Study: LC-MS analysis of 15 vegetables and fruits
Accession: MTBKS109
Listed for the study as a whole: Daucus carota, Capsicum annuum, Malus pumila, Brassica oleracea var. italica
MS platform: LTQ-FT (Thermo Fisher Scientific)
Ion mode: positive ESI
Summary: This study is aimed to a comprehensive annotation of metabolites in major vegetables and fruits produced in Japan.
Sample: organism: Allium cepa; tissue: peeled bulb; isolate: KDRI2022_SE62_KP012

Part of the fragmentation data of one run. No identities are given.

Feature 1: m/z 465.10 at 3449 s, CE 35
303.02 (1000)

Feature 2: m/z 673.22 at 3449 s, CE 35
207.30 (77), 241.95 (85), 251.26 (266), 317.27 (586),
331.20 (330), 435.03 (307), 476.36 (126), 482.15 (256),
493.33 (102), 511.23 (192), 543.87 (451), 556.32 (102),
568.23 (282), 570.74 (159), 581.90 (339), 583.21 (363),
586.02 (150), 599.39 (335), 601.91 (161), 611.56 (71),
641.44 (133), 655.15 (1000)

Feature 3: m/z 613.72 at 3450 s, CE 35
221.26 (99), 235.25 (234), 256.95 (62), 329.38 (259),
359.05 (134), 367.25 (66), 379.67 (321), 380.34 (122),
386.13 (170), 393.10 (86), 398.93 (54), 407.61 (166),
443.28 (203), 454.00 (78), 455.40 (85), 467.34 (94),
472.52 (130), 473.59 (105), 480.37 (62), 483.01 (82),
484.21 (178), 513.24 (141), 536.26 (174), 538.91 (78),
541.16 (227), 548.82 (153), 555.31 (51), 557.78 (81),
567.65 (96), 572.85 (158), 580.22 (133), 586.08 (122),
586.73 (79), 589.32 (58), 595.73 (1000), 605.29 (250)

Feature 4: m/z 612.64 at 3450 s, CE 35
284.87 (74), 296.33 (212), 305.44 (84), 325.49 (251),
355.01 (205), 358.09 (116), 362.34 (102), 363.58 (159),
381.39 (130), 432.31 (52), 442.99 (142), 446.10 (74),
450.43 (274), 463.95 (52), 464.59 (168), 467.16 (75),
482.77 (164), 493.37 (111), 508.42 (135), 517.10 (96),
521.72 (335), 523.40 (189), 525.43 (140), 533.65 (449),
537.92 (75), 538.74 (79), 568.14 (184), 568.95 (238),
587.05 (101), 592.35 (245), 594.13 (1000), 595.05 (78)

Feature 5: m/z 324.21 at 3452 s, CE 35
212.02 (31), 268.09 (1000), 306.01 (22)

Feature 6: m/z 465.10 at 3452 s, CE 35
303.06 (1000)

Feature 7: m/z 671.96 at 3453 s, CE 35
204.80 (367), 273.27 (143), 291.25 (126), 295.39 (135),
302.93 (343), 314.88 (382), 354.26 (185), 368.43 (253),
381.09 (352), 404.82 (177), 409.23 (177), 415.00 (341),
453.19 (210), 468.38 (149), 493.60 (153), 495.11 (275),
503.65 (68), 510.86 (142), 522.20 (235), 532.54 (168),
549.64 (167), 551.10 (110), 565.14 (440), 566.40 (126),
567.27 (225), 569.29 (185), 581.91 (193), 604.29 (532),
629.16 (119), 646.35 (520), 653.18 (228), 654.23 (1000),
655.62 (85)

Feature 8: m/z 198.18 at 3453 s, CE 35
66.91 (197), 68.90 (494), 70.85 (103), 71.90 (167),
78.83 (202), 80.91 (473), 82.81 (1000), 84.81 (118),
85.89 (219), 92.95 (459), 94.91 (422), 95.87 (99),
96.93 (772), 99.90 (384), 106.98 (547), 109.02 (169),
109.96 (104), 110.96 (393), 114.04 (258), 121.01 (480),
122.91 (68), 123.97 (207), 124.99 (199), 128.02 (342),
134.98 (164), 137.96 (97), 138.97 (150), 141.96 (211),
152.04 (630), 155.91 (210), 156.95 (73), 163.12 (71),
170.04 (555), 179.98 (610), 181.06 (132), 198.22 (70)

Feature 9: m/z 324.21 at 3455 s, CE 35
212.12 (28), 268.10 (1000)

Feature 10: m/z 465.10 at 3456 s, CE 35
303.07 (1000)

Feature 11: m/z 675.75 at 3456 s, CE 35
214.96 (494), 274.44 (236), 314.35 (148), 337.19 (192),
399.92 (164), 430.97 (421), 437.14 (177), 477.50 (149),
482.90 (412), 530.93 (248), 534.47 (494), 540.76 (222),
541.94 (203), 545.05 (466), 555.35 (540), 557.44 (335),
569.08 (221), 593.63 (206), 608.92 (163), 617.44 (617),
618.14 (910), 626.18 (436), 629.80 (410), 639.19 (148),
654.26 (221), 657.01 (1000), 658.63 (450), 661.48 (648)

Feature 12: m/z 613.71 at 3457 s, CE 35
222.97 (125), 301.05 (81), 303.13 (152), 308.19 (43),
341.29 (137), 431.72 (156), 436.16 (49), 455.41 (80),
459.46 (161), 479.94 (222), 483.03 (72), 489.22 (194),
513.55 (77), 516.75 (153), 521.57 (147), 523.21 (90),
524.01 (53), 539.72 (191), 540.34 (183), 554.80 (57),
566.93 (81), 567.65 (67), 570.03 (180), 572.29 (53),
581.40 (91), 582.80 (62), 595.49 (1000), 596.38 (183),
597.26 (218)

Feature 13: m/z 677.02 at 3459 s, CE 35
292.84 (139), 333.35 (188), 374.59 (168), 395.17 (151),
421.26 (475), 435.74 (150), 436.80 (500), 454.98 (113),
459.47 (113), 478.41 (197), 530.31 (742), 547.91 (94),
580.89 (197), 587.13 (382), 600.25 (150), 604.09 (178),
617.78 (230), 626.54 (668), 635.41 (345), 640.82 (348),
649.94 (122), 656.84 (169), 658.24 (343), 659.21 (1000),
660.49 (104), 661.17 (197), 663.00 (189), 668.32 (180)

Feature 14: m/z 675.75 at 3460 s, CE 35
303.07 (417), 308.93 (129), 314.24 (355), 371.91 (99),
379.27 (350), 397.02 (219), 409.75 (384), 420.79 (74),
435.32 (123), 441.37 (146), 446.24 (769), 455.08 (107),
483.11 (146), 489.28 (154), 493.29 (382), 511.42 (467),
516.65 (109), 524.87 (99), 544.62 (113), 546.50 (1000),
547.34 (279), 566.87 (170), 584.16 (99), 595.41 (382),
598.24 (181), 606.28 (438), 607.90 (123), 628.39 (82),
629.37 (260), 633.28 (260), 639.22 (140), 642.89 (440),
653.58 (361), 658.17 (107), 667.04 (701)

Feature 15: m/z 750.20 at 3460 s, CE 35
249.10 (185), 359.56 (180), 575.42 (250), 587.15 (198),
615.50 (553), 636.12 (145), 719.25 (681), 721.46 (197),
731.51 (876), 732.51 (1000)

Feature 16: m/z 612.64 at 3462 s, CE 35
208.07 (42), 267.16 (124), 320.66 (240), 339.15 (113),
356.99 (123), 359.21 (214), 398.87 (66), 439.00 (175),
447.19 (120), 450.70 (256), 481.08 (235), 483.16 (85),
484.33 (213), 501.14 (292), 501.82 (185), 502.53 (138),
513.86 (190), 520.89 (109), 522.17 (107), 538.39 (107),
539.20 (108), 548.18 (109), 555.50 (211), 567.02 (144),
571.03 (84), 576.34 (79), 580.50 (120), 581.41 (109),
586.77 (169), 592.79 (232), 593.93 (1000), 594.92 (689)

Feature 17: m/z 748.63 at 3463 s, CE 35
408.19 (215), 503.26 (95), 537.52 (96), 574.18 (292),
587.48 (458), 618.52 (130), 648.14 (285), 650.17 (138),
652.66 (113), 656.76 (251), 662.08 (188), 666.86 (757),
685.00 (251), 711.29 (274), 716.33 (352), 719.24 (62),
729.95 (1000), 731.07 (172), 740.17 (278)

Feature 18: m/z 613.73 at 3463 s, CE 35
281.30 (223), 284.84 (152), 289.93 (705), 310.88 (191),
323.38 (143), 368.12 (143), 399.24 (548), 411.41 (82),
441.10 (562), 449.05 (263), 453.12 (82), 481.17 (184),
481.90 (274), 483.87 (536), 497.21 (487), 499.31 (390),
509.43 (182), 511.23 (113), 511.93 (470), 523.47 (368),
532.35 (356), 542.52 (366), 546.53 (785), 553.74 (371),
559.53 (345), 564.66 (1000), 573.25 (236), 575.14 (283),
581.02 (397), 587.85 (123), 593.01 (226), 594.88 (626),
595.79 (561), 598.32 (486)

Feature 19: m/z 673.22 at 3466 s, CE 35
196.92 (376), 283.93 (147), 290.35 (105), 291.36 (541),
303.21 (167), 314.89 (206), 336.20 (434), 340.89 (248),
362.24 (220), 369.48 (521), 539.15 (628), 541.38 (136),
550.62 (147), 569.43 (189), 579.24 (288), 582.34 (667),
583.34 (262), 594.88 (756), 597.79 (526), 599.45 (480),
613.28 (115), 627.39 (788), 629.33 (136), 637.16 (322),
652.99 (148), 654.86 (1000), 655.80 (136), 659.58 (308)

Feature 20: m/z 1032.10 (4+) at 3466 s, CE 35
882.27 (127), 971.95 (504), 1116.73 (270), 1267.48 (429),
1271.18 (935), 1333.98 (260), 1339.69 (156), 1438.23 (193),
1611.94 (1000)

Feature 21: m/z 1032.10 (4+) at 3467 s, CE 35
508.44 (59), 565.25 (131), 609.28 (262), 709.81 (176),
775.73 (139), 797.95 (340), 837.32 (116), 882.52 (246),
904.73 (110), 946.80 (333), 960.24 (400), 967.79 (195),
1003.90 (439), 1014.07 (95), 1014.98 (102), 1092.51 (427),
1116.56 (1000), 1117.52 (341), 1246.89 (348), 1337.51 (361),
1398.37 (122), 1441.70 (110), 1494.81 (202), 1495.99 (487),
1612.73 (176)

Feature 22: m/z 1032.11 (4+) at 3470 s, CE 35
888.41 (1000), 995.99 (570), 1003.77 (387), 1957.31 (635)

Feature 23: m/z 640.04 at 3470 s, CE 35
509.69 (85), 621.75 (1000), 622.45 (27)

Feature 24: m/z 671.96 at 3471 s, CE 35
202.09 (62), 207.15 (333), 212.19 (82), 229.00 (51),
299.08 (138), 303.14 (112), 317.34 (46), 350.77 (157),
359.90 (195), 421.12 (82), 464.15 (144), 512.77 (263),
533.12 (36), 536.47 (240), 537.22 (127), 541.34 (97),
542.58 (507), 544.81 (302), 557.56 (168), 566.21 (215),
579.55 (161), 614.22 (51), 624.82 (71), 634.80 (111),
635.47 (81), 644.80 (102), 646.90 (98), 649.02 (91),
650.06 (131), 650.87 (257), 653.24 (1000), 654.02 (403),
654.63 (156)

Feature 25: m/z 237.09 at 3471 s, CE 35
166.04 (27), 181.06 (26), 190.99 (30), 191.99 (1000),
209.01 (366), 219.22 (250), 219.93 (302)

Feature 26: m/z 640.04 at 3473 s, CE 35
339.12 (34), 414.82 (40), 445.11 (25), 493.11 (33),
510.11 (60), 512.94 (38), 616.86 (28), 621.85 (1000)

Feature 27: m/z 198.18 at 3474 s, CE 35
66.82 (157), 68.85 (454), 70.72 (151), 71.94 (119),
78.95 (218), 80.83 (520), 82.84 (926), 83.92 (75),
85.01 (101), 85.93 (221), 92.92 (384), 94.86 (601),
95.94 (86), 96.94 (1000), 99.90 (296), 106.90 (583),
109.06 (119), 110.11 (96), 110.95 (348), 113.88 (266),
120.93 (562), 125.01 (181), 127.92 (209), 134.98 (163),
137.91 (124), 139.01 (117), 142.03 (134), 150.11 (76),
151.99 (743), 154.01 (140), 156.09 (292), 156.97 (76),
163.01 (169), 170.04 (513), 179.99 (687), 181.01 (87)

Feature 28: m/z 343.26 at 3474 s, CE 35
249.85 (24), 253.02 (24), 269.13 (21), 301.89 (33),
307.22 (56), 325.20 (1000), 334.26 (21)

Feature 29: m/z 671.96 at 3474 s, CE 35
208.41 (192), 220.18 (154), 255.18 (178), 305.00 (171),
329.02 (240), 339.18 (169), 351.25 (85), 475.26 (101),
486.24 (171), 509.42 (415), 513.28 (238), 518.13 (70),
542.12 (78), 543.07 (92), 547.34 (140), 550.10 (262),
557.38 (235), 573.39 (186), 582.62 (114), 591.08 (351),
596.02 (183), 597.32 (247), 605.22 (171), 609.01 (215),
610.00 (265), 611.27 (523), 613.45 (900), 622.84 (139),
630.82 (93), 653.92 (1000)

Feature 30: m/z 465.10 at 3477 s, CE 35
303.06 (1000)

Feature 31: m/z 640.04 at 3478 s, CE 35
510.08 (76), 621.91 (1000)

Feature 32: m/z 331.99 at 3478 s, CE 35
115.02 (63), 144.87 (129), 146.87 (76), 162.00 (1000),
193.99 (26), 210.32 (52), 210.93 (109), 226.17 (77),
242.19 (29), 255.03 (40), 257.85 (116), 290.34 (33),
312.98 (97), 314.11 (127)

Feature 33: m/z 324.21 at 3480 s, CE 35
212.09 (41), 268.11 (1000), 306.08 (24)

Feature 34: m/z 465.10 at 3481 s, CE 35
303.03 (1000)

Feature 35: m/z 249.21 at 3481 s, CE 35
100.75 (55), 114.89 (293), 116.87 (145), 173.00 (1000),
174.81 (88), 193.05 (28), 203.03 (48), 204.02 (26),
205.91 (25), 208.08 (30), 213.10 (21), 221.11 (74),
221.99 (30), 231.00 (227), 234.11 (27), 239.65 (24)

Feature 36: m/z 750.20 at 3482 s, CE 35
266.23 (98), 358.86 (182), 378.87 (185), 431.31 (187),
502.23 (339), 512.22 (164), 531.24 (240), 569.67 (229),
607.20 (280), 651.94 (371), 681.61 (1000), 703.78 (459),
722.44 (934), 729.25 (521), 731.86 (809), 749.89 (723)

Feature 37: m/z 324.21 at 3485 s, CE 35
212.09 (33), 268.10 (1000)

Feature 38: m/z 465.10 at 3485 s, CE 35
303.12 (1000)

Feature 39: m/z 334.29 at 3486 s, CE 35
161.95 (21), 280.31 (27), 298.24 (201), 316.23 (1000)

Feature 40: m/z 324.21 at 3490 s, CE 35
211.97 (31), 268.12 (1000)
